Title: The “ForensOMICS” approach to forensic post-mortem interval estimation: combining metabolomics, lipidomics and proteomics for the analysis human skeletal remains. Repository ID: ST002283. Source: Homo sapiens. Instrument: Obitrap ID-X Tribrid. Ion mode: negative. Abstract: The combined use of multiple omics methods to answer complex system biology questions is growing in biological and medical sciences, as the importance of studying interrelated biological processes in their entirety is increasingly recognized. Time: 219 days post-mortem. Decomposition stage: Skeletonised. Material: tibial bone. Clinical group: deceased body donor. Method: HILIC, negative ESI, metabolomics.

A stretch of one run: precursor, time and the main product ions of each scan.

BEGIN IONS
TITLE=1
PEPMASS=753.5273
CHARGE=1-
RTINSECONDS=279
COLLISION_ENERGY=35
99.997 69
122.110 128
139.174 95
198.055 127
201.983 109
211.983 107
220.999 103
226.000 115
235.766 118
344.753 139
404.121 142
474.404 316
492.415 436
717.551 999
753.527 824
END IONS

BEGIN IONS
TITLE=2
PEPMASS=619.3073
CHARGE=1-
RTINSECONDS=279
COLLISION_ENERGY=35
100.933 654
115.920 409
158.975 999
165.043 84
546.532 97
607.767 123
END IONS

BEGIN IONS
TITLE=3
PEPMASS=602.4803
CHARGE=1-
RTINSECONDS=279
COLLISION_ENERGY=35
112.038 29
181.121 31
229.113 31
251.806 29
321.045 34
602.480 999
END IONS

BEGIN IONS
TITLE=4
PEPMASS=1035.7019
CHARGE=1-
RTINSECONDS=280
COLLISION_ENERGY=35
495.241 279
901.644 639
945.671 999
989.697 379
END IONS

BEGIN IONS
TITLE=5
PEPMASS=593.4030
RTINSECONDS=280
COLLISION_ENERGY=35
98.004 826
123.848 733
179.037 733
185.810 776
250.762 765
306.134 846
313.219 999
END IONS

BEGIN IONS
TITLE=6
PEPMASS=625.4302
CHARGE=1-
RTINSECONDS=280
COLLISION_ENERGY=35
158.975 448
227.125 285
267.214 999
311.204 998
313.220 981
314.746 234
315.061 272
447.160 341
625.429 589
END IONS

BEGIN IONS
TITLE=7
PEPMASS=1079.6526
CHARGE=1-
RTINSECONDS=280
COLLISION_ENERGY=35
109.054 50
109.849 45
128.133 61
154.005 62
170.940 64
199.007 87
216.882 79
273.930 78
365.911 79
416.800 81
418.208 135
766.666 97
999.649 212
1043.674 999
END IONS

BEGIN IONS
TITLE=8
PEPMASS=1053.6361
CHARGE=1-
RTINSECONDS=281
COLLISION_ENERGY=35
107.104 45
113.077 51
120.992 46
127.020 41
228.277 60
238.959 65
289.727 81
340.407 61
418.209 90
536.250 93
568.812 67
612.182 71
635.431 67
677.326 75
942.786 94
955.626 125
973.633 380
1017.659 999
END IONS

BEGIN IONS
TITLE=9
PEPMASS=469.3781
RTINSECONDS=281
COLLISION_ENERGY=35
82.950 71
112.985 129
141.075 68
225.879 68
315.063 86
333.071 82
423.121 119
469.378 999
END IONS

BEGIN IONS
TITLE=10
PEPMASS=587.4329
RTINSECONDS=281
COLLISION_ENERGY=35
147.144 175
161.207 185
253.216 699
312.776 205
333.210 200
389.438 206
533.773 174
587.433 999
END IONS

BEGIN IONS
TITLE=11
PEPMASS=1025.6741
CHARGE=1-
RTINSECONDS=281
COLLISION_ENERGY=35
104.071 281
122.133 352
122.138 439
123.954 403
215.838 395
252.820 482
286.854 438
440.479 457
487.195 443
495.241 766
542.779 552
615.438 476
733.339 496
839.965 475
901.646 999
945.665 897
1016.650 485
END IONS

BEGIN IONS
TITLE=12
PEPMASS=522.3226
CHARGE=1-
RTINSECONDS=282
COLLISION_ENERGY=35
355.302 711
356.802 776
373.815 730
413.432 819
433.799 999
435.338 708
476.409 753
END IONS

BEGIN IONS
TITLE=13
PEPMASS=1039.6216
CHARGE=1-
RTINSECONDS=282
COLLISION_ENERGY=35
115.989 245
152.146 270
183.068 282
195.808 323
205.006 358
208.063 326
297.795 354
388.109 374
403.168 356
555.608 473
797.835 430
933.364 542
959.615 667
1003.643 999
END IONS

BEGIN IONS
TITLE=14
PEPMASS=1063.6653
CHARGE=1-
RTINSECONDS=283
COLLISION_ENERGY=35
172.108 74
191.842 68
318.305 62
336.038 73
357.371 76
389.472 78
418.207 72
432.866 80
536.252 95
537.250 103
677.322 105
747.305 90
763.133 83
807.534 84
952.831 72
974.636 531
1000.653 89
1018.662 999
END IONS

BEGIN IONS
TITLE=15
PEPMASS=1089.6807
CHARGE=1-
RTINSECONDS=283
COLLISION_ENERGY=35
103.041 46
109.145 58
136.025 54
172.109 76
277.040 82
397.373 88
418.206 103
536.249 101
583.477 92
816.273 93
999.650 436
1043.675 999
1083.018 87
END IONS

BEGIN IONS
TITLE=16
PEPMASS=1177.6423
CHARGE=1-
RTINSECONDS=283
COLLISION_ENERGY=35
110.099 282
115.920 323
140.134 368
150.009 374
158.975 999
269.032 478
293.187 481
311.669 437
376.079 418
628.243 532
1129.643 531
1143.700 519
END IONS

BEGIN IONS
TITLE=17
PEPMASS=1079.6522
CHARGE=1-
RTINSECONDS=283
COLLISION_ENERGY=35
122.114 34
172.108 42
203.081 52
214.118 48
236.123 34
310.116 35
405.319 31
418.209 90
523.240 42
536.250 61
603.326 35
677.328 100
721.354 35
981.640 37
999.651 326
1025.663 47
1043.675 999
1079.646 46
END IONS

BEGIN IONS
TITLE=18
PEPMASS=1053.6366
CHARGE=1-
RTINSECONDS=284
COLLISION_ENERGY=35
164.070 32
418.207 109
536.248 113
677.327 82
721.354 62
955.623 72
973.633 380
1017.659 999
1053.635 55
END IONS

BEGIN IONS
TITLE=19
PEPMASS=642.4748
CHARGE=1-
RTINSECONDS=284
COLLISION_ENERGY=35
93.961 43
276.933 53
300.731 42
321.274 50
376.252 64
379.238 47
464.273 110
596.371 106
642.475 999
END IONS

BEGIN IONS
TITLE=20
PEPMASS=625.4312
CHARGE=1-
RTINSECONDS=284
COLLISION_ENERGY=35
100.933 326
202.918 202
221.154 187
251.993 180
257.847 220
267.214 999
283.735 182
305.697 171
311.204 698
313.219 689
315.061 387
316.082 171
447.159 326
625.434 293
END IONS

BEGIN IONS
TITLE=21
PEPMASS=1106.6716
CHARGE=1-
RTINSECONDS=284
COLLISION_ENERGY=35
113.005 103
190.919 176
233.840 202
237.103 165
260.876 151
368.054 167
379.184 189
408.035 186
433.866 220
502.059 170
569.693 184
626.992 208
754.004 175
836.115 185
999.651 214
1043.675 999
END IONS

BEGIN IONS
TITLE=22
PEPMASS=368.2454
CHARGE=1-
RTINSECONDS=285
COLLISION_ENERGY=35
67.985 88
114.860 103
181.035 125
183.050 177
199.044 256
224.076 496
251.998 113
296.097 367
324.092 999
END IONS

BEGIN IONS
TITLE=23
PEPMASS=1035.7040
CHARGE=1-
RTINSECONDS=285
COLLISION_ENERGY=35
109.878 553
159.921 535
221.111 652
242.957 549
285.250 691
385.884 689
485.509 693
495.242 876
731.140 724
901.646 998
945.666 999
END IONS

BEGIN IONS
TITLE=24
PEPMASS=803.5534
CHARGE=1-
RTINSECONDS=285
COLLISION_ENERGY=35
93.939 48
98.081 51
109.012 51
116.864 60
124.007 169
131.879 63
141.125 71
166.150 68
183.930 75
245.218 85
310.365 88
439.107 86
506.137 87
545.336 479
803.554 999
END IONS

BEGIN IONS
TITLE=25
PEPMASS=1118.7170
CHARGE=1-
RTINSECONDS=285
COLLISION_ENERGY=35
110.135 100
198.785 139
237.826 150
316.995 159
541.247 157
1039.719 999
1044.178 219
1083.745 387
END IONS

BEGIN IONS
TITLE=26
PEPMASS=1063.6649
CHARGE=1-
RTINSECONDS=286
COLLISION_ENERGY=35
172.108 42
185.070 30
263.118 31
418.209 51
438.469 33
448.345 31
489.039 38
536.249 65
573.363 31
677.324 42
721.356 45
973.633 270
991.703 39
1017.658 999
END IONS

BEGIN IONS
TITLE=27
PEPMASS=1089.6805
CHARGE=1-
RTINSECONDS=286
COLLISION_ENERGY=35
120.002 66
125.872 63
143.164 72
309.848 86
319.062 81
358.388 82
418.209 123
536.250 131
538.223 85
781.582 87
817.314 88
945.125 82
999.649 431
1043.673 999
END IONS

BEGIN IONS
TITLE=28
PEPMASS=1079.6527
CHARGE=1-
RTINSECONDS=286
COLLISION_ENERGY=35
144.060 40
161.851 40
164.070 60
172.108 47
203.081 49
214.118 69
219.768 42
418.207 85
536.250 112
677.327 83
704.775 44
748.279 47
951.756 51
958.257 47
999.650 428
1013.659 54
1033.748 54
1043.675 999
END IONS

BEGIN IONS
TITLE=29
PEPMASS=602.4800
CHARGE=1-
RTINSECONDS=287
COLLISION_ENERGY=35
109.897 30
285.058 31
593.307 34
602.480 999
END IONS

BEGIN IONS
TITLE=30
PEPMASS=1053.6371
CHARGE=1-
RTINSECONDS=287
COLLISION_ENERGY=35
214.118 47
266.236 35
418.207 116
505.824 34
536.250 77
677.327 103
721.348 60
955.627 71
973.634 372
1017.659 999
1026.098 34
1053.632 46
END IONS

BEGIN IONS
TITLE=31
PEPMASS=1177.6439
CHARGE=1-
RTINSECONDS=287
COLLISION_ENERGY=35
111.070 478
158.974 911
169.856 637
243.862 734
878.820 830
935.666 797
1022.006 999
1146.026 829
END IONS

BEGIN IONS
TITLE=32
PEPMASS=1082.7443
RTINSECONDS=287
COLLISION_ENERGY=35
107.979 93
110.914 99
168.009 115
269.181 170
497.306 209
529.149 163
797.944 151
831.850 177
886.405 147
1000.653 356
1038.719 999
1044.678 666
1046.692 251
1082.744 491
END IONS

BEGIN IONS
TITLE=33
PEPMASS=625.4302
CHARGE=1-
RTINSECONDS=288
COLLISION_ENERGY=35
118.836 119
158.975 139
165.912 158
257.210 134
267.214 999
279.232 308
293.174 145
311.204 644
313.219 429
315.061 273
367.295 561
447.157 286
579.252 200
625.431 363
END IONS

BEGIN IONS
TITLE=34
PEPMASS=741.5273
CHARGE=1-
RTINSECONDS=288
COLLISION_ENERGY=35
88.946 69
110.962 77
112.985 87
132.913 109
138.949 103
155.857 110
191.187 139
248.124 154
316.169 134
325.809 151
431.439 145
448.389 481
466.399 349
705.550 999
741.527 591
END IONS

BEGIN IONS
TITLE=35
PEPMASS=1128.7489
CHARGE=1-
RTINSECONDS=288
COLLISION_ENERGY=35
108.148 51
181.976 88
182.823 83
253.285 96
282.690 85
331.041 84
752.437 105
768.645 99
1038.717 999
1082.741 321
1092.683 172
1120.192 109
END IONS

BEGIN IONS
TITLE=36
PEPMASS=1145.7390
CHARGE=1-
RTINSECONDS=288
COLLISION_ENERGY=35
110.930 125
121.896 125
146.967 160
185.049 157
215.083 176
360.030 165
364.428 171
370.652 175
447.841 164
506.452 202
568.461 172
595.136 177
630.726 213
760.527 163
783.097 180
1038.717 999
1065.735 307
1082.743 490
END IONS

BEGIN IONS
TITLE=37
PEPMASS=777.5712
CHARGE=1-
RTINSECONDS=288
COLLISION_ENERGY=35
105.989 40
171.122 60
182.978 62
195.068 65
279.972 65
391.330 95
425.274 96
428.204 69
474.405 468
474.743 63
492.415 390
522.426 180
537.290 75
564.559 60
731.566 999
END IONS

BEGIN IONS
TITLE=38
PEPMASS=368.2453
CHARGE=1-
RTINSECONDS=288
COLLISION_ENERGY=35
64.973 111
91.042 107
183.050 200
199.045 124
224.076 637
233.957 98
268.066 150
270.750 117
296.097 350
296.939 110
324.092 999
335.798 96
END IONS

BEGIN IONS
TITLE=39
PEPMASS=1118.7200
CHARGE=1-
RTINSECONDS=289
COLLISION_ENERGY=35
122.166 37
124.837 31
173.135 31
173.173 31
484.784 46
497.307 190
615.349 139
770.445 73
1017.453 43
1020.703 55
1038.718 999
1047.030 53
1051.080 47
1082.743 326
END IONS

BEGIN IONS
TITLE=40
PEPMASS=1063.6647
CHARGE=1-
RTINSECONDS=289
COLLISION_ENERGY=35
122.119 54
126.850 56
128.911 54
130.131 73
136.938 74
163.185 64
229.782 85
247.754 89
262.874 85
464.478 88
973.635 311
1017.658 999
END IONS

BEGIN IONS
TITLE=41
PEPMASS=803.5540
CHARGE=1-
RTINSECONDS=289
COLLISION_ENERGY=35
124.006 129
138.821 29
149.135 31
209.139 32
266.084 38
290.114 37
346.376 39
545.336 409
627.349 37
636.636 35
698.378 35
803.554 999
END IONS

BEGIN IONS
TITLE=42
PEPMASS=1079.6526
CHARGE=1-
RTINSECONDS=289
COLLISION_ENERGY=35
108.950 53
111.987 72
126.934 69
132.966 78
138.049 67
148.835 71
172.043 76
203.018 90
313.315 94
399.657 94
457.281 106
473.784 107
515.772 105
526.665 113
551.144 103
558.261 114
999.649 377
1043.674 999
END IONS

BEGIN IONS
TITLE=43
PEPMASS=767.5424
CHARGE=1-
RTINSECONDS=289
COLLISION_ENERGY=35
92.899 107
92.930 112
95.106 109
125.145 176
129.883 156
139.845 162
161.930 163
187.847 167
261.191 187
342.373 226
475.407 377
638.138 222
695.207 224
732.570 999
END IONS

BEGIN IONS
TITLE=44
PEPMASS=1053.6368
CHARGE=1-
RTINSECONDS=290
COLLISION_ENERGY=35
104.922 36
124.853 45
234.832 62
344.762 67
409.202 61
522.180 76
536.247 87
973.633 359
1017.659 999
END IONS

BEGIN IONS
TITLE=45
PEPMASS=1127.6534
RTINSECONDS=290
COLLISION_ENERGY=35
120.040 180
132.895 205
143.915 198
178.862 233
212.212 274
447.396 289
501.397 283
508.407 275
737.258 299
867.554 273
1047.654 348
1091.674 999
END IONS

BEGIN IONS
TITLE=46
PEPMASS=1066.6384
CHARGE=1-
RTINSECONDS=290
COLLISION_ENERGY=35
104.876 520
123.164 532
166.845 911
194.092 704
216.046 857
216.087 803
280.797 802
303.920 860
329.024 842
710.883 974
722.299 999
971.501 957
END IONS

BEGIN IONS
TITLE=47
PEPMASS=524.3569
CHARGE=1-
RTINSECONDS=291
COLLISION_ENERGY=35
85.000 814
98.133 833
99.992 896
240.822 869
242.910 849
293.988 985
383.380 999
430.344 875
END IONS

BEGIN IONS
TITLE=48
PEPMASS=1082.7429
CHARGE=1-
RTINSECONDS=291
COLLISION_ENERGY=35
128.913 76
180.980 97
204.081 95
228.261 97
257.806 104
260.873 99
441.817 106
467.084 120
803.274 127
818.434 132
1038.716 999
1044.682 154
1082.744 425
END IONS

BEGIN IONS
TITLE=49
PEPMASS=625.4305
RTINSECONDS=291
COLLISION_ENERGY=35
234.204 210
239.300 184
257.210 292
267.214 999
284.930 245
311.203 878
313.219 515
367.294 752
447.158 448
519.708 246
560.828 220
605.256 215
625.431 326
END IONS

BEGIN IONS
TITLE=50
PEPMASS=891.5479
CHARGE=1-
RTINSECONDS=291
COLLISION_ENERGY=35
96.991 203
100.933 999
110.071 238
115.920 540
120.958 270
126.959 299
130.003 273
130.939 294
158.974 957
175.783 367
229.937 376
341.292 372
497.295 476
707.184 489
874.570 459
END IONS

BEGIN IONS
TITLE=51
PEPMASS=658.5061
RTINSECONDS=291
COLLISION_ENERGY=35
122.164 35
269.247 55
280.264 37
347.261 31
375.237 150
462.284 166
480.295 999
594.380 42
612.391 559
658.506 156
END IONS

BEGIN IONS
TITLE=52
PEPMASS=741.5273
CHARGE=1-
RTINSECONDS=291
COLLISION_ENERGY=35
113.903 199
121.877 194
143.863 235
201.917 354
217.018 347
314.674 323
448.387 489
466.396 412
521.255 370
705.549 999
741.525 882
END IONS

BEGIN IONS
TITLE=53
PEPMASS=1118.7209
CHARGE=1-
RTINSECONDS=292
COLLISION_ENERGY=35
110.001 34
122.157 52
278.220 65
350.892 72
458.742 72
497.306 128
503.144 68
562.012 62
571.728 64
597.220 69
615.353 83
770.443 94
1038.718 999
1082.742 296
END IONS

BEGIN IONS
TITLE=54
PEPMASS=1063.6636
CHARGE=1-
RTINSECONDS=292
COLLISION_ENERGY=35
103.095 181
104.049 196
125.102 264
196.913 336
230.144 310
277.702 331
383.225 332
458.664 334
510.334 325
731.615 328
1017.651 999
1046.224 369
END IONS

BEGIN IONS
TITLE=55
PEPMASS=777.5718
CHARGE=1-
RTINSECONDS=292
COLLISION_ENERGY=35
127.973 38
130.086 71
154.018 33
168.113 96
186.124 75
202.794 36
243.170 47
256.762 40
324.972 41
391.333 59
465.286 48
474.405 428
492.415 447
517.122 46
522.425 207
692.540 75
731.566 999
END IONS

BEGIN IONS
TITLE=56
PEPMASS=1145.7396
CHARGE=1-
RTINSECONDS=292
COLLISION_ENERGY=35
310.041 300
347.059 368
396.069 315
625.990 342
923.490 326
940.459 458
955.141 328
959.597 341
1038.719 999
1065.731 654
END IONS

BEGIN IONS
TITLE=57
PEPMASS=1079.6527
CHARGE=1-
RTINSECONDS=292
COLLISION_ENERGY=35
124.916 70
175.051 76
179.083 79
179.099 79
184.043 78
189.132 75
250.139 80
273.903 84
331.006 81
404.190 92
440.516 93
457.017 79
458.900 82
468.127 83
537.654 88
999.647 273
1005.379 88
1043.675 999
END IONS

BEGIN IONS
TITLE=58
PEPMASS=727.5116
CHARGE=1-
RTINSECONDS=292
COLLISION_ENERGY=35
112.985 143
116.072 95
184.133 101
219.851 99
220.930 82
267.272 96
419.366 87
462.408 351
480.417 322
510.428 140
609.499 91
691.540 999
724.529 92
727.518 638
END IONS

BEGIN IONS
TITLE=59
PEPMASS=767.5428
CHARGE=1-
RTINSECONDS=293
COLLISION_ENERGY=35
85.008 46
110.938 63
159.818 88
173.183 89
193.777 105
221.226 133
236.151 125
241.217 106
241.927 121
363.226 128
423.462 115
440.861 111
474.404 513
492.415 392
731.567 999
767.538 586
END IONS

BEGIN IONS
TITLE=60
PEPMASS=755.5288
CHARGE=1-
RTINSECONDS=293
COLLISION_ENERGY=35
115.871 75
116.071 79
128.905 81
132.955 87
141.921 73
173.072 89
256.824 108
260.738 105
312.153 106
324.133 105
342.851 93
488.420 380
506.431 342
581.084 111
621.625 113
717.550 999
719.556 290
755.528 769
END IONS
